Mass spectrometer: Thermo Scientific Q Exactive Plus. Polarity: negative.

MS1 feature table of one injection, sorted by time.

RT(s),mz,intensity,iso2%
6,121.0294,1.8e5,-
7,101.0243,2.2e5,-
7,88.9880,6.4e5,-
8,96.9695,2.2e5,-
9,96.9600,1.1e5,-
9,101.0243,2.3e5,-
10,96.9600,1.1e5,-
12,88.9880,7.3e5,-
15,117.0193,1.5e5,-
20,121.0294,1.8e5,-
23,88.9880,7.1e5,-
23,112.9855,5.1e5,-
23,96.9695,2.1e5,-
24,88.9880,7.4e5,-
24,89.0244,9.2e5,-
24,87.0087,1.4e5,-
25,121.0294,1.8e5,-
26,89.0244,9.1e5,-
27,112.9855,5.1e5,-
29,88.9880,5.8e5,-
30,96.9600,1.1e5,-
33,88.9880,8.2e5,-
34,116.9285,2.6e5,-
37,146.9660,6.7e5,-
37,435.2459,1.6e5,-
37,597.2989,1.4e5,-
37,273.1933,1.3e5,-
38,114.9885,6.1e5,-
38,304.9086,1.6e5,-
38,275.9058,1.1e5,-
38,454.2053,1.3e5,-
39,158.9735,3.5e5,-
39,158.9846,2.6e5,-
39,403.9293,1.9e5,-
39,262.9301,1.7e5,-
39,340.9460,9.9e4,-
39,148.9495,9.3e4,-
39,404.9301,9.1e4,-
40,728.8797,9.0e5,-
40,115.9893,6.4e5,-
40,844.9085,4.7e5,-
40,358.9443,4.6e5,-
40,843.9089,3.6e5,-
40,558.9098,3.4e5,-
40,702.8831,3.2e5,-
40,559.9104,3.0e5,-
40,700.8847,2.6e5,-
40,560.9081,2.5e5,-
40,359.9451,2.5e5,-
40,360.9412,2.3e5,-
40,86.9937,2.1e5,-
40,540.8988,2.1e5,-
40,701.8860,1.9e5,-
40,541.8997,1.8e5,-
40,542.8977,1.8e5,-
40,426.9180,1.4e5,-
40,311.9695,1.1e5,-
40,264.9272,1.1e5,-
41,276.9537,9.4e5,-
41,630.8768,4.8e5,-
41,744.8572,4.4e5,-
41,631.8778,4.1e5,-
41,461.1110,4.0e5,-
41,746.8562,3.6e5,-
41,632.8743,3.5e5,-
41,602.8817,3.4e5,77
41,491.1215,3.4e5,-
41,102.9886,2.5e5,-
41,146.9611,2.2e5,-
41,529.0859,2.1e5,-
41,559.0959,1.8e5,64
41,488.9023,1.8e5,-
41,156.9628,1.7e5,-
41,532.8736,1.6e5,-
41,162.9803,1.1e5,-
41,734.8759,1.1e5,-
41,350.1932,2.4e5,-
42,274.1410,8.4e5,-
42,216.1354,7.6e5,-
42,349.1616,7.0e5,-
42,263.1613,6.5e5,-
42,420.1556,6.4e5,-
42,364.0736,5.7e5,-
42,202.1198,5.2e5,-
42,532.1833,5.1e5,-
42,211.0837,5.1e5,-
42,295.1509,4.7e5,-
42,261.1456,4.4e5,-
42,265.1406,3.8e5,-
42,249.1457,2.6e5,-
42,185.1296,1.9e5,-
42,159.1137,1.8e5,-
42,433.1948,1.8e5,-
42,242.1147,1.4e5,-
43,335.1573,4.0e5,-
43,180.0879,4.0e5,-
43,93.0457,2.8e5,-
43,155.0593,2.4e5,-
43,445.2415,2.1e5,-
43,285.1317,2.0e5,-
